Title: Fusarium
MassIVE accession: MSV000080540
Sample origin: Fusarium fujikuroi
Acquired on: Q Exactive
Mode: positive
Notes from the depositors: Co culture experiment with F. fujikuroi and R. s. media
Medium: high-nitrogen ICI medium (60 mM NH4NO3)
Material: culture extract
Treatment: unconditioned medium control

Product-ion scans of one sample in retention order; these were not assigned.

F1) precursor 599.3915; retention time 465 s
large (over 15%):
528.3323	337.2529	117.0551	510.3218	529.3356	338.2560	319.2422	511.3253	192.0871	174.0763
small (up to 15%):
394.2739	320.2454	412.2849	468.3116	227.1433	209.1328	274.1284	213.1644	546.3424	413.2881	227.1783	530.3395	366.2791	114.0554	295.2420	512.3305	255.1745	339.2601	199.1490	118.0582	486.3203	293.2257	241.1947	84.0817	295.2061	395.2780

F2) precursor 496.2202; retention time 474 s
large (over 15%):
280.1447	281.1479
small (up to 15%):
308.1395	355.2635	115.0758	143.0705	117.0552	309.1423	101.0604	105.0707	189.0883	73.0658	436.1741	109.0291	213.0663	282.1516	337.2525	167.0624	451.2426	135.0809	335.2388

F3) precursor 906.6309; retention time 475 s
large (over 15%):
429.3000	447.3104	430.3033	337.2527	448.3139
small (up to 15%):
319.2423	338.2564	355.2635	465.3231	431.3048	411.2918	483.3337	320.2451	84.0816	449.3156

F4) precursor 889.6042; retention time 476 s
large (over 15%):
429.3002	337.2527	430.3034	447.3100
small (up to 15%):
319.2431	448.3127	338.2564	412.2849	355.2630	84.0815	431.3018	413.2878	320.2449	209.1325	213.1644	411.2906	227.1431

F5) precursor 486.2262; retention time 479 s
large (over 15%):
227.0835	229.0804	175.1234
small (up to 15%):
135.0809	228.0868	79.0222	430.3035	283.1542	107.0498	69.0710	173.0963	221.1176	151.0391	338.2566	359.1414	105.0707	431.3068	115.0758	117.0553	101.0606	353.2473	143.0707	75.0450	176.1273	136.0844	71.0865	320.2458	73.0658	121.0651

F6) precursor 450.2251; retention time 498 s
large (over 15%):
435.2016	436.2049	287.1280
small (up to 15%):
115.0758	193.0864	213.0914	143.0708	274.0171	117.0551	337.2523	73.0658	288.1317	437.2078	105.0705	263.9961	412.2847	319.2422	101.0605	361.1652	76.0403	75.0451	338.2562	149.0812	227.1435	209.1339	153.0548	320.2463	119.0499	413.2888	71.0868	129.0554	213.1636	158.0818	325.1434	255.0478	159.0661

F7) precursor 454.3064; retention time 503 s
large (over 15%):
366.2178	231.1857	367.2216	454.3067
small (up to 15%):
232.1891	437.3030	338.0480	263.9963	436.2958	236.0531	109.0290	383.2194	115.0757	368.2284	438.3086	101.0605	352.2145	105.0706	73.0658	313.2747	243.1856	143.0705	117.0549	181.0860	385.3087	422.2811	121.0658	384.2220	384.0528	189.1022	154.0624	71.0863	218.0423	153.0543	341.1211	238.1331

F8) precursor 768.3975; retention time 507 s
large (over 15%):
84.0817	405.2383	304.1451
small (up to 15%):
233.1070	315.1577	85.0849	332.1398	130.0659	353.1587	406.2420	140.0712	337.2520	454.1825	105.0706	159.0916	305.1485	255.1700	294.1702	412.2849	185.0702	341.3044	115.0756	438.1934	475.2366

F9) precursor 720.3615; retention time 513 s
large (over 15%):
84.0817
small (up to 15%):
329.2076	140.0710	259.1442	160.0760	218.1389	158.0840	112.0762	469.2314	120.0813	85.0850	357.2022	231.1494	130.0657	117.0578	304.1456	170.0596	159.0915	330.2130	157.0765	273.1450	126.0920	260.1486	200.1295

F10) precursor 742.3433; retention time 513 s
large (over 15%):
407.1692	712.3303	442.1950	449.2166	470.1912	582.2659	554.2723	466.2320	713.3354	638.2944	742.3411	527.2587	408.1696	509.2388	349.1747	427.1831	499.2690	482.2408	443.1982	428.1931	498.2228	481.2445	253.1312	680.3082	555.2765
small (up to 15%):
467.2332	583.2668	350.1793	450.2185	366.1672	639.2938	471.1931	436.2077	269.1233	379.1763	337.2525

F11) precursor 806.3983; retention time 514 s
large (over 15%):
84.0817	358.1551	330.1604	301.1775	160.0759	183.0921	658.3235	469.2237	359.1582	331.1636
small (up to 15%):
659.3253	327.1339	302.1818	470.2261	284.1029	272.1276	255.0759	201.0781	273.1349	418.2122	184.0760	200.1439	446.2086	425.2343	200.0715	140.0712	495.2236	259.1458	85.0849	115.0757	161.0796	328.1411	257.1288	184.0956	314.1498	101.0603

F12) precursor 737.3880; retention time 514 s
large (over 15%):
84.0817
small (up to 15%):
140.0710	259.1443	329.2075	218.1392	160.0759	158.0841	469.2300	357.2018	231.1493	112.0762	304.1447	85.0849	117.0578	120.0813	130.0657	273.1442	170.0600	159.0921	332.1395	434.2018	330.2116	462.2237	374.2277	260.1474	157.0762	317.1284	305.1488	560.2843	263.1602	470.2324	416.1943	225.0661	504.2701	242.1177	200.1287

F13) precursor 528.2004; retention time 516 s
large (over 15%):
227.0835	173.0965	135.0810	229.0806
small (up to 15%):
228.0869	472.3331	359.1412	325.1290	191.0558	490.3434	174.1003	132.0661	473.3349	115.0758	341.2740	84.0818	117.0551	175.1239	209.1174	105.0705	307.1177	136.0845	361.1385	101.0606	360.1452	100.1128	107.0499	73.0658	191.1070	323.2652	145.0497	339.2693	470.3282	340.2719	143.0706	471.3271

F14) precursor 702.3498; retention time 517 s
large (over 15%):
84.0817	526.3140	140.0711	112.0761
small (up to 15%):
259.1443	160.0761	200.1292	158.0845	614.3350	311.1980	231.1498	170.0598	117.0565	115.0757	337.2528	527.3191	105.0710	317.1319	339.2903	525.3425	175.1235	130.0658	120.0815	451.2195	135.0816	313.2730	261.1858	121.1017	255.1703	346.1471	375.1951	173.0974	616.3373	526.3816	85.0849	171.1192

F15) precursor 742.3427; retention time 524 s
large (over 15%):
407.1685	712.3311	449.2157	470.1898	442.1945	582.2648	554.2726	466.2327	638.2972	713.3377	427.1877	742.3413	527.2575	408.1682	583.2672	499.2708	349.1749	509.2370	482.2425	253.1311	443.2013	680.3093	428.1880	471.1931	498.2223	555.2743	436.2067	269.1228	337.2518
small (up to 15%):
366.1656	394.1593	639.2941	467.2326	323.1703	379.1763	425.1800

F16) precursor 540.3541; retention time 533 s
large (over 15%):
353.2477	335.2372	427.2845	487.3055	428.2880	354.2510	336.2408	317.2269	488.3086	445.2944
small (up to 15%):
413.2681	227.0834	395.2586	117.0552	129.0550	371.2576	446.2971	414.2746	227.1432	175.1240	337.2497	318.2305	135.0812	505.3173	429.2926	355.2564	115.0758	209.1342	101.0605	325.2541	253.1587	105.0709	307.2404	275.2007	211.1480	396.2628

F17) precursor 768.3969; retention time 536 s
large (over 15%):
84.0816	405.2385	304.1450
small (up to 15%):
233.1073	332.1398	406.2426	85.0849	305.1489	131.0612	315.1581	140.0710	159.0920	355.2629	130.0656	185.0709	314.1508	259.1443	353.1611	175.0870	157.0761	112.0762	337.2528	120.0815	243.1248	333.1439	341.3052	276.1504	234.1115	105.0708	294.1709	143.0711	475.2337	356.2663

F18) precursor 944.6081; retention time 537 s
large (over 15%):
412.2848	337.2530	413.2881	319.2422
small (up to 15%):
338.2561	227.1432	209.1329	355.2629	76.0403	158.0815	320.2460	213.1643	227.1784	414.2917	430.2964	500.3014	159.1174	199.1487	394.2749	210.1360	85.0655	241.1959	373.2759

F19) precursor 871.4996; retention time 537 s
large (over 15%):
427.1929	409.1823	445.2024	463.2134	426.1859	410.1856	428.1955	462.2073	446.2065	464.2166	444.1950
small (up to 15%):
355.2633	408.1758	481.2264	871.5078	447.2042	407.1668	429.2001	412.2852	356.2661	441.1726	853.4817	854.4816	425.1804	465.2135	597.2878	454.1826	424.1669	482.2293	835.4807	84.0817	406.1586	429.2996	480.2302	439.1899	411.1849

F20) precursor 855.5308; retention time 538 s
large (over 15%):
465.2527	447.2464	466.2558	448.2500	855.5293	412.2846
small (up to 15%):
355.2637	337.2532	84.0816	483.2653	449.2496	409.1838	467.2590	356.2673	319.2420	430.2954	413.2887	382.1656	364.1546	427.1916	445.1980	112.0769	179.1080	205.1959	109.0658	135.0811	454.1832	336.1599	120.0814	371.2552	431.2848	191.1072	438.1881	117.0550	590.8380	700.4652

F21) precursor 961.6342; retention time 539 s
large (over 15%):
412.2846	337.2523	413.2878
small (up to 15%):
500.3005	355.2628	319.2422	338.2562	430.2953	501.3048	373.2735	227.1432	518.3097	84.0815	76.0402	414.2924	320.2461	429.2999	356.2679	335.2342	448.3040

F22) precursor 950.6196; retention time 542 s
large (over 15%):
355.2633	356.2665
small (up to 15%):
373.2736	337.2526	374.2772	489.2842	319.2429	84.0815	542.2018	245.1541	357.2695	247.1705	338.2563

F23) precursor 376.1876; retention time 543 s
large (over 15%):
361.1645	356.2665	362.1678
small (up to 15%):
287.1280	357.2697	115.0758	105.0706	213.0912	143.0706	246.1571	338.2554	214.1676	101.0604	363.1707	288.1310	320.2451	374.2755	245.1530	228.1479	228.1822	215.1045	358.2727	200.1515	274.1882	255.2068	73.0657	117.0550	69.0709	210.1363	111.0446	318.1491	145.1013	129.0548	95.0862	147.1174	213.1648

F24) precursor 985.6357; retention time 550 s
large (over 15%):
412.2846	337.2530	413.2874	319.2427	338.2557
small (up to 15%):
227.1434	209.1327	158.0814	76.0401	320.2453	414.2951	454.1810	213.1634	84.0814	227.1783	213.1289	159.1169	199.1493	500.3029	225.1636	355.2628	201.1627	556.3325	241.1572	516.1922	241.1940	430.2932	233.7455	140.0705	161.1328	145.1012	303.8823	467.1811	295.2430	105.0705

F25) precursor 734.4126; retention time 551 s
large (over 15%):
84.0816	371.2542	304.1447
small (up to 15%):
233.1074	332.1393	372.2570	315.1581	85.0849	131.0606	305.1488	159.0921	130.0656	140.0707	314.1506	259.1447	157.0760	353.1593	175.0865	243.1250	185.0714	112.0761	279.1128	184.0742	337.2531	120.0811	333.1454	412.2870	475.2350	255.1712	234.1113	325.2499	296.1410	158.0833	242.1178	160.0760	276.1506

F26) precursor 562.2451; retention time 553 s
large (over 15%):
502.2245	466.2039	484.2138	503.2282	467.2076	483.2073	504.2267
small (up to 15%):
485.2178	501.2249	465.1979	486.2150	464.1886	422.2156	468.2101	335.2373	337.2533	420.1959	520.2327	440.2248	412.2858	353.2473	115.0759	482.2069	500.2303	336.2412	560.3592	423.2176	410.2700

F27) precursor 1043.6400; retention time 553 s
large (over 15%):
412.2846	337.2526	413.2877	319.2421
small (up to 15%):
338.2561	227.1434	209.1327	158.0812	320.2456	76.0403	213.1637	227.1786	430.2944	199.1487	414.2910	159.1169	84.0817	225.1643	241.1953	304.1904	293.2263	241.1593	211.1486	223.1478	302.1735	85.0656	394.2738	295.2418	255.1754	472.3058	229.1584	309.2581	318.2068	500.3027	295.2059

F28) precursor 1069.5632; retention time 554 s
large (over 15%):
502.2248	503.2279	483.2069	484.2131
small (up to 15%):
466.2032	501.2213	504.2260	465.1961	562.2471	485.2174	412.2843	467.2060	500.2300	520.2374	563.2484	530.3076	337.2518	464.1865	531.3135	471.2918

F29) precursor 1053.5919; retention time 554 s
large (over 15%):
546.2753	486.2528	547.2786
small (up to 15%):
487.2560	504.2651	548.2810	505.2669	502.2241	530.3116	412.2862	337.2531

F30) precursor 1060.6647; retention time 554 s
large (over 15%):
412.2847	337.2528	413.2882	552.2908	474.2602
small (up to 15%):
319.2426	553.2938	430.2944	338.2567	475.2680	472.3053	456.2511	492.2749	474.2082	227.1434	414.2924	158.0814	530.3122	500.3010	490.3171	76.0403	209.1331	320.2466	431.3001	475.2115	448.3048	494.2344	457.2508	470.2876	213.1646	554.2881	227.1802	629.3603	473.3096	476.2649	241.1963
